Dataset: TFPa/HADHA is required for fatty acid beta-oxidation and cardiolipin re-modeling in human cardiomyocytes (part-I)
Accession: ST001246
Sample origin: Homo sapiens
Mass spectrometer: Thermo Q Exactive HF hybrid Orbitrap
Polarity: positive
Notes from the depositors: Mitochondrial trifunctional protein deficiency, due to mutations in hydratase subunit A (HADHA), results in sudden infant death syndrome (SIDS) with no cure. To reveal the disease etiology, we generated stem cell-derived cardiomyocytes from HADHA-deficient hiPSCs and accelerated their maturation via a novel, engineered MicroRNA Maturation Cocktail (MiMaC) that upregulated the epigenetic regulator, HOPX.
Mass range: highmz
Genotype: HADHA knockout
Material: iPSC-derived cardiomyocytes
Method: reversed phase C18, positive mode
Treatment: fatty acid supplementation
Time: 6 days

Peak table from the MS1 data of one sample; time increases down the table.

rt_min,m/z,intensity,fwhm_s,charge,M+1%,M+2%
11.14,1789.546,4.4e4,4,-,-,-
11.14,1869.674,4.3e4,3,1,82,54
11.14,1939.517,4.2e4,3,1,119,100
11.14,1724.603,3.8e4,1,-,-,-
11.15,1752.561,3.6e5,7,1,134,82
11.15,1674.513,3.3e5,3,1,120,71
11.15,1874.634,1.4e5,4,1,97,56
11.15,1300.065,8.2e4,4,1,101,49
11.17,1804.596,9.3e4,3,-,-,-
11.17,1562.405,6.2e4,3,1,112,62
11.17,1830.614,3.9e4,3,1,118,-
11.17,1877.645,3.9e4,4,1,34,-
11.18,1615.440,1.2e5,3,-,-,-
11.18,1588.421,1.0e5,4,1,111,67
11.18,1519.381,6.7e4,3,-,-,-
11.19,1614.437,9.9e4,3,-,-,-
11.19,1544.395,7.6e4,2,1,93,-
11.19,1616.443,6.8e4,3,-,-,-
11.19,1518.376,5.7e4,2,-,-,-
11.20,1640.451,4.9e4,5,-,-,-
11.20,1354.238,3.8e4,3,1,101,49
11.20,1401.314,6.3e4,3,1,113,63
11.20,1328.222,5.3e4,3,-,-,-
11.20,1642.458,3.6e4,5,-,-,-
11.20,1406.269,1.5e5,3,1,101,59
11.21,1641.455,6.4e4,5,-,-,-
11.21,1329.226,5.6e4,3,1,49,-
11.21,1378.310,4.2e4,4,1,27,-
11.22,1375.299,2.1e5,4,1,104,54
11.22,1684.529,5.0e4,2,1,128,-
11.22,1659.519,4.7e4,3,-,-,-
11.22,1410.301,4.3e4,3,1,113,-
11.23,1494.377,7.0e4,3,-,-,-
11.24,1728.561,3.2e5,4,1,125,77
11.24,1572.425,2.0e5,4,1,110,64
11.24,1702.544,1.8e5,4,1,118,75
11.24,1676.532,1.2e5,4,1,104,65
11.24,1809.618,1.0e5,4,-,-,-
11.24,1749.624,8.4e4,3,1,131,76
11.24,1775.637,8.4e4,3,1,117,87
11.24,1515.440,7.6e4,3,1,118,63
11.24,1646.446,7.6e4,3,1,160,-
11.24,1495.381,7.2e4,3,1,58,-
11.24,1468.362,6.5e4,3,1,115,54
11.24,1723.609,6.0e4,4,1,118,73
11.24,1541.455,4.8e4,3,1,110,56
11.24,1697.594,4.5e4,3,1,110,72
11.24,1900.649,4.0e4,11,1,166,-
11.24,1612.520,3.8e4,3,-,-,-
11.25,1604.553,1.6e5,3,1,61,23
11.27,1603.548,1.4e5,3,-,-,-
11.27,1810.618,4.1e4,4,1,40,-
11.27,1681.596,3.3e5,3,1,119,74
11.27,1806.608,2.9e5,4,1,122,81
11.27,1232.040,1.5e5,5,1,74,41
11.27,1707.611,9.8e4,4,1,112,73
11.27,1832.625,9.4e4,5,1,117,77
11.27,1736.566,8.7e4,5,1,132,-
11.27,1258.056,6.5e4,6,1,94,43
11.27,1206.024,6.0e4,4,1,94,36
11.27,1801.655,4.6e4,4,1,121,-
11.28,1710.539,7.8e4,5,1,143,-
11.28,1763.587,6.5e4,5,-,-,-
11.28,1742.582,4.6e4,5,1,108,51
11.30,1762.584,5.3e4,4,-,-,-
11.30,1764.592,5.0e4,4,-,-,-
11.44,1808.628,8.2e4,4,1,135,93
11.44,1782.611,7.9e4,5,1,120,69
11.44,1834.646,6.5e4,4,1,127,75
11.44,1720.467,4.7e4,3,1,168,-
11.45,1328.099,5.2e4,5,1,98,52
11.47,1852.652,2.4e5,4,1,130,87
11.47,1276.067,9.0e4,4,1,87,-
11.47,1804.636,7.1e4,4,-,-,-
11.47,1304.090,4.6e4,5,-,-,-
11.47,1796.670,1.9e5,3,-,-,-
11.47,1777.616,1.8e5,3,-,-,-
11.47,1878.668,1.0e5,4,-,-,-
11.47,1880.675,9.0e4,4,1,46,19
11.48,1803.631,2.2e5,3,-,-,-
11.48,1748.590,2.1e5,4,1,124,79
11.48,1769.651,1.5e5,3,1,117,77
11.48,1795.667,1.5e5,3,-,-,-
11.48,1879.671,1.4e5,4,-,-,-
11.48,1797.674,1.2e5,3,1,45,-
11.48,1821.683,1.1e5,3,1,125,79
11.48,1302.083,1.0e5,5,1,85,-
11.48,1743.636,6.4e4,3,1,118,81
11.48,1778.622,6.1e4,3,-,-,-
11.48,1847.698,6.0e4,3,1,137,83
11.48,1830.653,5.3e4,4,-,-,-
11.48,1278.074,3.7e4,4,-,-,-
11.49,1595.462,9.0e4,3,1,33,-
11.50,1592.453,3.7e5,3,1,107,62
11.50,1618.469,3.3e5,3,1,121,67
11.50,1644.484,1.1e5,4,1,117,73
11.50,1756.596,6.4e4,3,1,124,78
11.50,1730.580,5.8e4,3,1,120,77
11.50,1670.499,4.2e4,5,1,119,71
11.54,1548.424,1.3e5,3,1,117,-
11.54,1574.441,9.8e4,3,1,118,-
11.56,1883.662,4.6e4,2,1,49,-
11.56,1521.290,7.0e4,2,1,144,71
11.56,1613.191,4.6e4,1,-,-,-
11.56,1438.148,4.4e4,1,-,-,-
11.56,1556.248,3.8e4,2,1,113,-
11.56,1505.302,1.1e5,2,-,-,-
11.57,1494.269,3.3e5,3,1,102,88
11.57,1877.703,6.8e4,1,-,-,-
11.57,1446.377,8.6e4,1,-,-,-
11.57,1453.294,3.2e5,4,1,70,32
11.57,1436.102,2.1e5,2,-,-,-
11.57,1436.144,1.5e5,1,-,-,-
11.57,1433.096,1.3e5,1,-,-,-
11.57,1504.299,1.2e5,2,-,-,-
11.57,1499.288,1.1e5,2,-,-,-
11.59,1442.327,9.2e4,2,-,-,-
11.59,1878.693,2.7e5,1,-,-,-
11.59,1432.033,2.0e5,2,-,-,-
11.59,1447.374,1.6e5,3,-,-,-
11.59,1416.602,1.4e5,2,-,-,-
11.59,1502.035,6.6e4,2,-,-,-
11.60,1788.150,1.1e5,2,2,120,-
11.60,1433.634,1.9e5,3,-,-,-
11.61,1431.090,3.4e5,2,1,99,56
11.61,1787.638,1.5e5,2,1,92,-
11.62,1452.291,4.0e5,4,-,-,-
11.62,1571.502,2.5e5,2,1,84,51
11.62,1454.291,2.3e5,5,-,-,-
11.62,1877.704,1.8e5,3,1,117,110
11.62,1430.373,1.6e5,4,-,-,-
11.63,1795.490,1.3e5,3,-,-,-
11.63,1548.487,1.0e5,1,-,-,-
11.63,1447.360,6.2e4,2,-,-,-
11.64,1796.482,1.7e5,3,1,96,71
11.64,1420.339,6.2e4,2,-,-,-
11.64,1436.102,1.8e5,3,1,89,-
11.64,1579.469,1.6e5,2,-,-,-
11.64,1405.340,1.6e5,2,1,99,-
11.64,1603.478,8.6e4,4,-,-,-
11.65,1717.597,7.7e4,2,-,-,-
11.65,1800.341,3.6e4,2,-,-,-
11.65,1497.280,1.9e5,4,-,-,-
11.65,1368.502,3.9e4,1,-,-,-
11.66,1494.270,3.1e5,4,1,108,-
11.66,1799.488,1.1e5,2,-,-,-
11.66,1504.300,9.7e4,2,1,104,74
11.66,1455.289,8.7e4,1,-,-,-
11.66,1499.288,7.8e4,3,-,-,-
11.66,1691.580,7.5e4,5,-,-,-
11.66,1407.355,7.3e4,3,-,-,-
11.66,1716.591,5.8e4,1,-,-,-
11.66,1602.469,8.1e4,3,-,-,-
11.66,1521.291,8.0e4,1,1,104,65
11.66,1604.476,7.5e4,1,-,-,-
11.67,1410.303,7.7e4,2,1,109,79
11.67,1612.196,4.1e4,1,1,71,77
11.74,1450.331,2.3e5,4,1,110,58
11.74,1445.376,8.3e4,4,1,112,57
11.78,1453.351,5.6e4,5,1,39,14
11.78,1441.347,8.5e4,4,-,-,-
11.80,1869.510,4.2e4,3,-,-,-
11.80,1870.509,5.9e4,3,1,98,84
11.86,1212.992,5.2e4,3,-,-,-
11.86,1217.947,4.9e4,3,1,90,42
11.87,1213.996,4.6e4,3,1,46,17
11.91,1606.507,5.2e4,2,1,119,68
11.91,1464.348,6.0e4,3,1,106,-
11.92,1492.381,1.0e5,2,1,111,58
11.92,1487.425,4.0e4,2,1,111,61
11.93,1288.025,1.8e5,2,1,92,43
11.93,1283.071,2.4e5,2,1,97,48
11.93,1466.362,1.0e5,2,1,91,-
11.93,1461.408,4.0e4,2,1,87,-
11.94,1468.372,5.1e4,2,1,41,-
11.95,1440.347,5.8e4,2,1,81,42
11.98,1489.223,1.4e5,2,1,114,64
11.98,1515.239,7.6e4,2,-,-,-
11.98,1494.173,5.1e4,2,1,115,69
11.98,1463.208,1.1e5,2,-,-,-
11.98,1468.161,4.4e4,2,1,99,55
11.98,1241.024,1.4e5,2,1,87,40
11.98,1464.211,1.1e5,2,1,59,-
11.98,1516.242,8.3e4,2,1,57,23
11.98,1245.976,6.1e4,2,1,90,50
12.05,1365.148,1.7e5,2,1,112,59
12.05,1264.029,7.3e4,2,1,115,65
12.05,1308.065,6.6e4,2,1,108,63
12.05,1323.087,4.4e4,2,1,77,34
12.05,1224.930,3.8e4,10,1,113,71
12.06,1517.254,4.7e4,2,1,125,69
12.06,1491.238,4.1e4,2,1,103,62
12.13,1261.176,6.6e4,2,1,101,-
12.15,1291.208,4.1e4,2,-,-,-
12.15,1225.106,3.9e4,4,1,82,-
12.15,1268.140,2.3e5,2,1,109,-
12.15,1326.102,8.1e4,2,1,98,-
12.15,1284.116,3.7e4,2,1,99,59
12.15,1247.169,6.2e4,2,1,52,21
12.16,1270.149,1.3e5,2,1,39,16
12.16,1246.163,7.0e4,2,-,-,-
12.16,1328.106,6.7e4,2,1,60,-
12.16,1333.269,3.7e4,2,1,104,45
12.17,1205.140,7.7e4,2,1,82,43
12.18,1219.154,8.1e4,4,1,90,-
12.18,1227.119,4.0e4,3,1,87,-
12.20,1329.237,2.2e5,2,1,104,-
12.21,1345.230,6.7e4,2,1,107,59
12.22,1234.170,1.1e5,2,1,42,15
12.22,1456.122,4.4e4,2,1,58,23
12.22,1394.164,3.7e5,2,1,101,77
12.22,1314.224,2.3e5,2,1,97,47
12.22,1402.330,1.2e5,2,1,60,20
12.22,1512.080,1.1e5,2,1,76,49
12.22,1352.176,1.0e5,2,1,109,54
12.22,1359.270,9.4e4,2,1,73,31
12.22,1415.341,8.4e4,2,1,109,71
12.22,1452.121,8.0e4,2,1,106,-
12.22,1510.079,7.7e4,2,1,85,-
12.22,1332.064,7.6e4,2,3,136,-
12.22,1421.178,6.8e4,2,1,96,55
12.22,1387.313,5.7e4,2,1,107,56
12.22,1479.140,4.8e4,2,1,109,86
12.22,1374.297,4.7e4,2,1,53,-
12.22,1537.917,4.2e4,1,2,94,-
12.22,1570.036,4.1e4,2,1,113,-
12.22,1333.067,3.8e4,2,3,140,-
12.23,1233.168,1.0e5,2,-,-,-
12.23,1401.327,1.0e5,2,-,-,-
12.23,1455.123,7.7e4,2,-,-,-
12.23,1275.091,6.5e4,9,1,92,-
12.23,1358.261,6.2e4,2,-,-,-
12.23,1339.012,4.8e4,8,1,124,88
12.23,1505.267,4.8e4,9,1,52,23
12.23,1373.289,4.5e4,2,-,-,-
12.23,1261.178,4.1e4,1,-,-,-
12.23,1247.183,1.4e5,2,1,86,39
12.23,1389.178,8.5e4,11,1,111,83
12.23,1348.132,4.9e4,11,-,-,-
12.23,1309.177,4.6e4,2,1,91,51
12.23,1503.264,4.5e4,13,-,-,-
12.26,1397.299,1.7e5,2,1,111,-
12.26,1261.199,7.5e4,3,1,85,-
12.26,1413.298,4.7e4,2,1,127,73
12.27,1462.225,2.9e5,2,1,98,83
12.27,1382.287,1.4e5,1,1,107,61
12.27,1521.184,9.4e4,2,1,114,88
12.27,1469.392,9.3e4,2,1,92,62
12.27,1275.214,9.0e4,2,1,96,42
12.27,1483.407,7.3e4,2,1,114,69
12.27,1420.242,7.1e4,2,1,108,67
12.27,1329.235,7.1e4,2,1,99,-
12.27,1427.329,6.5e4,2,1,79,51
12.27,1520.185,5.8e4,2,-,-,-
12.27,1504.267,5.4e4,11,-,-,-
12.27,1399.111,5.2e4,2,1,99,48
12.27,1399.517,4.9e4,2,-,-,-
12.27,1347.131,4.7e4,10,-,-,-
12.27,1578.142,4.3e4,2,1,143,-
12.27,1489.246,4.3e4,2,1,111,61
12.27,1455.374,4.1e4,2,1,93,61
12.27,1638.105,4.0e4,2,1,81,80
12.27,1426.324,4.0e4,2,-,-,-
12.27,1833.996,3.9e4,2,1,72,54
12.27,1461.216,3.8e4,11,-,-,-
12.27,1277.095,3.7e4,9,-,-,-
12.29,1289.229,6.2e4,2,1,87,40
12.31,1373.258,5.9e4,2,1,98,55
12.31,1530.291,4.9e4,2,-,-,-
12.32,1472.323,1.2e5,1,1,119,72
12.32,1531.294,5.5e4,2,1,83,58
12.32,1219.153,5.5e4,2,1,89,36
12.34,1328.114,1.4e5,2,1,94,47
12.34,1440.239,9.3e4,2,1,103,56
12.34,1225.837,4.3e4,2,1,77,52
12.34,1411.214,3.6e4,9,1,103,57
12.36,1535.439,2.2e5,2,1,123,77
12.42,1373.211,5.1e4,3,-,-,-
12.44,1374.215,4.8e4,3,1,50,19
12.48,1709.514,4.1e4,2,1,125,82
12.50,1593.482,4.5e4,2,1,121,-
12.50,1527.435,4.4e4,2,1,107,70
12.53,1595.497,9.7e4,2,1,130,82
12.53,1569.482,4.5e4,2,1,129,83
12.56,1664.564,6.4e4,2,-,-,-
12.57,1663.559,4.6e4,3,-,-,-
12.57,1665.567,4.0e4,3,1,43,-
12.59,1501.347,1.2e5,2,1,124,66
12.59,1506.301,5.2e4,2,1,121,71
